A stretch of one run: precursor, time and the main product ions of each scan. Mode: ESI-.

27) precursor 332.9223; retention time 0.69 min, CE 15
78.9592; 12 | 82.0510; 32 | 102.9476; 49 | 124.0068; 100 | 143.0463; 21 | 152.9952; 88 | 168.0259; 12 | 188.9972; 15 | 204.8306; 15 | 238.9764; 16 | 241.0152; 50 | 251.0759; 19 | 256.0190; 21

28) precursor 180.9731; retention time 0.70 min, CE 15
79.9570; 16 | 124.0072; 100 | 125.0118; 6 | 143.8675; 4

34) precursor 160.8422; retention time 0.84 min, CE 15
143.8920; 96 | 147.0454; 100

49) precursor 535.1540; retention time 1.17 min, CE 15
108.0215; 6 | 127.0058; 6 | 135.0307; 57 | 170.0461; 9 | 177.0362; 8 | 200.0336; 7 | 247.8337; 7 | 256.1160; 13 | 267.0742; 100 | 268.0786; 13 | 285.0364; 6 | 286.0319; 7 | 287.0109; 5 | 287.8771; 6 | 298.9473; 6 | 300.9415; 8 | 319.0048; 10 | 335.0017; 5 | 384.0322; 6 | 400.9735; 12 | 447.8554; 8 | 466.9896; 13

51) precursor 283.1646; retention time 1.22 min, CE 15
79.9566; 3 | 94.9795; 7 | 108.0194; 26 | 115.9183; 3 | 124.0069; 3 | 130.0880; 66 | 131.8957; 3 | 133.0157; 5 | 144.0294; 6 | 149.9066; 5 | 150.0189; 5 | 150.0448; 12 | 151.0268; 100 | 152.0303; 18 | 192.9939; 10 | 201.9148; 7 | 214.9869; 4 | 215.0543; 3 | 266.9313; 6

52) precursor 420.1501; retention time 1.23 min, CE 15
92.0247; 7 | 108.0213; 6 | 130.0868; 9 | 135.0309; 79 | 136.0372; 4 | 151.0275; 3 | 171.7982; 4 | 172.9744; 5 | 198.0738; 4 | 218.9550; 5 | 230.9933; 3 | 245.8972; 5 | 261.0191; 5 | 267.0746; 100 | 267.2386; 4 | 268.0710; 5 | 268.0802; 8 | 269.0790; 5 | 286.0471; 3 | 323.0746; 3 | 366.1340; 6 | 374.1277; 3

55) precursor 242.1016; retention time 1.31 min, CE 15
57.9370; 23 | 89.0223; 46 | 89.0257; 36 | 102.9889; 25 | 109.0512; 40 | 135.0406; 57 | 149.9094; 64 | 150.9174; 23 | 151.8966; 49 | 224.8642; 100 | 226.8792; 24

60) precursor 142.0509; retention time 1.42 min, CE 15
84.3198; 100

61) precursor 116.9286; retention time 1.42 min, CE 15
95.3659; 100 | 99.9268; 93 | 101.1060; 66 | 116.9287; 52

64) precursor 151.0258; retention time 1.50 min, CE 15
112.6742; 100

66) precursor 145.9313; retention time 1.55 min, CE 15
144.8930; 100

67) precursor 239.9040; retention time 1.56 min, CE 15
126.0909; 52 | 132.9054; 76 | 140.9868; 28 | 143.8908; 28 | 148.9017; 100 | 149.9094; 79 | 150.9111; 34 | 162.8907; 38 | 205.8536; 28 | 220.8573; 34 | 222.8592; 34 | 224.8583; 28

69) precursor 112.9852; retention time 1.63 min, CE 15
59.1513; 28 | 99.9254; 100

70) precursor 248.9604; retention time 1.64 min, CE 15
58.0168; 80 | 136.9215; 95 | 142.1282; 100 | 145.8572; 71 | 147.0429; 71 | 152.8937; 76 | 153.1554; 76 | 195.0631; 71

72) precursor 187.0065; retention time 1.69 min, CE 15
107.0490; 100 | 108.0535; 63 | 110.0259; 49 | 142.0018; 54 | 142.8933; 46 | 187.0037; 51

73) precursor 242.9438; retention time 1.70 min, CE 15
102.9697; 68 | 115.0870; 100 | 130.9640; 62 | 134.0589; 85 | 139.9991; 65 | 224.8447; 58 | 226.8329; 92

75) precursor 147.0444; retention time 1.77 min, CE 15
60.5824; 100

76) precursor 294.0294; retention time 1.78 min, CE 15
51.0337; 17 | 79.9580; 12 | 84.9611; 9 | 103.0545; 33 | 107.0364; 21 | 111.9712; 30 | 112.9766; 12 | 115.9663; 25 | 118.9676; 53 | 127.9669; 44 | 129.0541; 15 | 134.0462; 41 | 144.8693; 13 | 147.0439; 43 | 155.0518; 14 | 155.9637; 12 | 160.9881; 9 | 164.0724; 100 | 189.9022; 10 | 201.9692; 16 | 258.8919; 12 | 294.0325; 78

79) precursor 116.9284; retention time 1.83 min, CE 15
73.1127; 75 | 108.0581; 100

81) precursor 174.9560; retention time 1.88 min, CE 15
94.4200; 48 | 130.9699; 100

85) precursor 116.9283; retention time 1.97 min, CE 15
99.9254; 100

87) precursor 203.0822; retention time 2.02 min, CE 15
116.0523; 100

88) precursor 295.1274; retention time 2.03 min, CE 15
122.0240; 45 | 151.0259; 100 | 160.8931; 57 | 167.0319; 52 | 173.0125; 55 | 188.0335; 45 | 192.9628; 48 | 227.1392; 41 | 229.0502; 34 | 232.8310; 34 | 259.8482; 34

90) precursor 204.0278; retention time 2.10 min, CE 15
109.0283; 57 | 122.0226; 100 | 123.0285; 21 | 136.0404; 33 | 137.0477; 56 | 187.0390; 26

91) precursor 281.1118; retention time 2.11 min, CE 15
100.9343; 49 | 125.0717; 46 | 139.0824; 30 | 149.9066; 44 | 160.8883; 28 | 163.9924; 33 | 191.9749; 33 | 192.9261; 100 | 195.0623; 42 | 203.1412; 30 | 207.0309; 53 | 207.8584; 93 | 216.9210; 37 | 217.1083; 49

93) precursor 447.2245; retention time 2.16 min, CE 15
79.9562; 41 | 96.9614; 49 | 102.9710; 51 | 122.0608; 70 | 130.9650; 51 | 138.9990; 37 | 139.0533; 40 | 150.0611; 49 | 150.9146; 72 | 172.9940; 40 | 174.9544; 95 | 175.0803; 40 | 176.0008; 47 | 203.8236; 63 | 244.8794; 42 | 260.9314; 42 | 319.1504; 67 | 379.7903; 42 | 381.2143; 100 | 400.0778; 54 | 400.1571; 51 | 412.3621; 51

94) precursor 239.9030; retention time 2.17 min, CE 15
76.9686; 35 | 98.0106; 25 | 102.9708; 16 | 112.8804; 17 | 130.9642; 38 | 133.1213; 25 | 136.0372; 65 | 146.9583; 32 | 146.9631; 34 | 147.9031; 22 | 149.0913; 19 | 149.8998; 32 | 150.9174; 54 | 160.0396; 100 | 161.8949; 27 | 162.0549; 84 | 162.8916; 37 | 179.0695; 25 | 194.9094; 19 | 212.0629; 47 | 221.8555; 26 | 222.8600; 29

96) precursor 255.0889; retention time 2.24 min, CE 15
117.9292; 48 | 119.0472; 41 | 131.8958; 41 | 149.9103; 43 | 149.9291; 43 | 150.9053; 32 | 164.0694; 50 | 165.9911; 66 | 183.0096; 50 | 188.0948; 100 | 208.8671; 45 | 241.8194; 66

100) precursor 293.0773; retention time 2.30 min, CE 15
78.9856; 55 | 85.0662; 31 | 96.0082; 77 | 124.0387; 100 | 148.8992; 44 | 158.0978; 31 | 167.0688; 56 | 178.9320; 51 | 183.0106; 47 | 213.9636; 38 | 217.0389; 69 | 226.8676; 36 | 232.8234; 31 | 237.0657; 58 | 253.1239; 33

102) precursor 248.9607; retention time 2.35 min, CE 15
78.9581; 100 | 176.0450; 44 | 176.9129; 38 | 184.9180; 38 | 190.8788; 41

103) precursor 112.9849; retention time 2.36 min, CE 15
99.9245; 100

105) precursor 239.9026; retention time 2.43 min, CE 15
76.9701; 40 | 102.9678; 22 | 118.9672; 24 | 131.8962; 46 | 132.9035; 60 | 133.9030; 21 | 147.8897; 39 | 148.0759; 46 | 148.8994; 46 | 150.9161; 36 | 162.8928; 31 | 164.0716; 22 | 164.8390; 100 | 165.0430; 25 | 171.1023; 33 | 181.0751; 45 | 194.9065; 22 | 197.1248; 42 | 200.1101; 28 | 221.8665; 22 | 225.1154; 39 | 231.8329; 25

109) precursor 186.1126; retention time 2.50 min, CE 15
92.1425; 89 | 107.0516; 100 | 119.9468; 85 | 150.8947; 63 | 169.6139; 56 | 172.3600; 59

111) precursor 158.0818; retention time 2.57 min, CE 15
99.9253; 100 | 103.9960; 46 | 142.8866; 67 | 143.8902; 44 | 144.8917; 44

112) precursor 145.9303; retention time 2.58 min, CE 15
53.0442; 43 | 91.5915; 38 | 122.0606; 100

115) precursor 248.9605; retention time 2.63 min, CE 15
123.1766; 69 | 136.0758; 75 | 139.1113; 100 | 208.0555; 53

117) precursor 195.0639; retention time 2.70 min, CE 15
81.1019; 43 | 135.0820; 46 | 152.9006; 62 | 159.8925; 100 | 176.8927; 51 | 184.0638; 56

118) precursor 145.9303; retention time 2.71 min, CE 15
102.9702; 100

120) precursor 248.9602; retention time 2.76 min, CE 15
117.9274; 74 | 150.9140; 57 | 159.8936; 77 | 180.9151; 100

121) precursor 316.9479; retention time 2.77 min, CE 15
96.9680; 48 | 112.9844; 26 | 122.0968; 36 | 124.0398; 44 | 130.9632; 30 | 136.9903; 36 | 164.0699; 43 | 164.0754; 34 | 165.0678; 26 | 165.9006; 26 | 180.9251; 38 | 209.8687; 71 | 226.8761; 26 | 227.8777; 25 | 228.8934; 100 | 230.8894; 23 | 254.8651; 21 | 256.1120; 21 | 271.9585; 49 | 272.8844; 40 | 280.8259; 29 | 282.8229; 29

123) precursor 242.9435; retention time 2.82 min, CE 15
86.9750; 100 | 120.0223; 35 | 120.0533; 55 | 146.9734; 77 | 151.8932; 38 | 152.9169; 80 | 183.0397; 100 | 197.9879; 92 | 224.8582; 38 | 224.8664; 35

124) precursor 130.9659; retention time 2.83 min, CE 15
123.6901; 59 | 128.9225; 100

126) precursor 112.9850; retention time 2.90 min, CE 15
71.6404; 50 | 99.9224; 100

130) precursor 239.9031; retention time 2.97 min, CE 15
74.0241; 47 | 76.9683; 44 | 78.9565; 52 | 86.9750; 32 | 130.9661; 80 | 132.8944; 32 | 132.9030; 100 | 133.8996; 71 | 146.9049; 37 | 150.9093; 25 | 150.9168; 80 | 151.0355; 47 | 151.8979; 24 | 162.8950; 25 | 172.1020; 68 | 196.7935; 32 | 205.8531; 25 | 220.8579; 48 | 220.8623; 19 | 224.8646; 32 | 225.8401; 25

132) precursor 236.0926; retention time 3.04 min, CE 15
101.9402; 61 | 104.0598; 43 | 108.9466; 37 | 131.8950; 51 | 145.8972; 51 | 145.9291; 57 | 148.9202; 61 | 160.8933; 90 | 166.9842; 43 | 200.8603; 31 | 219.8599; 100

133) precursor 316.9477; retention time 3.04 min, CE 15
92.9725; 100 | 113.9880; 32 | 115.9218; 28 | 117.9335; 52 | 134.0000; 38 | 199.0882; 38 | 208.8685; 74 | 211.9436; 46 | 226.8780; 42 | 228.8929; 38 | 236.0877; 30 | 273.2916; 30 | 274.0341; 36 | 283.7899; 30 | 298.8008; 34

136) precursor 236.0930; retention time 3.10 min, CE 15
96.0189; 40 | 146.9342; 49 | 149.9062; 51 | 158.8910; 100 | 159.8929; 56 | 173.0240; 56 | 183.0904; 68 | 190.9285; 66 | 219.8618; 39

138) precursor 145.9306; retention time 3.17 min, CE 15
77.2948; 100 | 84.1593; 35 | 92.5299; 52 | 92.5715; 80 | 121.0279; 41

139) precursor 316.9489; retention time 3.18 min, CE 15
94.9029; 20 | 112.9867; 100 | 138.9090; 35 | 145.9651; 48 | 169.1352; 80 | 180.0739; 41 | 208.8633; 23 | 210.8713; 29 | 218.8558; 20 | 226.8759; 49 | 227.8852; 45 | 228.8903; 96 | 272.1461; 52 | 277.2904; 28 | 280.8253; 26 | 292.8277; 25 | 298.8367; 26

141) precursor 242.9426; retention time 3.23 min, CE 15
102.9707; 30 | 130.9626; 33 | 154.9472; 74 | 174.9568; 100 | 209.8702; 60 | 210.8514; 28 | 224.8521; 28

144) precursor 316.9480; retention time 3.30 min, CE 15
99.0796; 19 | 112.9848; 44 | 146.9161; 25 | 155.9880; 28 | 181.9025; 39 | 182.8745; 20 | 192.8699; 36 | 206.8719; 28 | 206.8941; 21 | 208.8682; 92 | 210.8847; 31 | 226.8746; 100 | 227.8877; 96 | 228.8848; 44 | 271.0782; 19

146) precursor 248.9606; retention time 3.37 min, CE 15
111.0466; 37 | 116.9323; 49 | 121.0664; 29 | 185.1203; 100 | 189.8995; 31

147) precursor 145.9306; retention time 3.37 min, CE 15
100.9281; 100

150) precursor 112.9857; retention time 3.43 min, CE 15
99.9230; 91 | 99.9266; 100

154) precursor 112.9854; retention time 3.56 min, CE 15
99.9248; 100

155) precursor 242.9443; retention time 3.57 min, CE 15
121.9884; 69 | 122.9732; 53 | 130.9641; 56 | 130.9719; 46 | 147.0298; 64 | 174.9562; 100 | 207.8563; 62 | 207.8659; 41 | 208.8539; 38 | 208.8671; 38 | 209.8652; 41 | 227.2845; 56

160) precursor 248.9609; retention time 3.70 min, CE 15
136.9210; 100 | 137.0585; 37

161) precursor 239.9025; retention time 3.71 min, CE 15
76.9693; 13 | 102.9694; 14 | 119.0500; 65 | 120.8647; 13 | 120.8773; 23 | 120.8976; 79 | 120.9428; 15 | 121.0330; 15 | 121.1208; 100 | 130.9640; 21 | 130.9677; 73 | 132.9047; 78 | 147.8929; 30 | 148.9024; 14 | 149.9091; 45 | 152.9034; 17 | 161.8932; 15 | 174.9553; 15 | 213.0713; 16 | 220.8996; 23

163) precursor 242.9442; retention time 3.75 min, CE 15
86.9749; 27 | 102.9699; 49 | 104.9746; 51 | 130.9634; 67 | 130.9685; 85 | 147.8261; 41 | 151.9115; 25 | 155.8587; 47 | 173.0568; 62 | 174.9601; 51 | 206.8720; 100 | 207.8584; 27 | 225.8641; 31 | 227.8618; 35

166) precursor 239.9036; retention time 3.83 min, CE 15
86.9771; 40 | 130.9649; 18 | 131.9011; 11 | 132.9071; 100 | 147.8956; 20 | 148.9209; 21 | 149.9086; 21 | 150.9140; 54 | 151.1633; 12 | 162.8937; 16 | 164.8974; 15 | 174.9552; 11 | 184.7855; 11 | 194.0690; 14 | 225.8698; 22 | 232.1019; 26

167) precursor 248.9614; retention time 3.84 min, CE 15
156.9050; 47 | 159.9601; 47 | 174.9549; 88 | 184.0989; 47 | 195.0644; 84 | 207.1049; 100 | 233.8320; 88

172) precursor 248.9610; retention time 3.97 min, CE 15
90.9464; 85 | 143.8963; 40 | 157.1360; 62 | 185.8842; 100 | 235.8675; 45

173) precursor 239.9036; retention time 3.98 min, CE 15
102.9691; 14 | 130.9668; 100 | 131.8960; 32 | 132.9045; 87 | 133.9067; 14 | 149.9075; 20 | 150.9153; 54 | 157.9833; 17 | 159.8943; 32 | 161.8951; 42 | 162.8949; 38 | 194.9078; 15 | 222.8569; 25

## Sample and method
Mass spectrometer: Waters SYNAPT G2-S
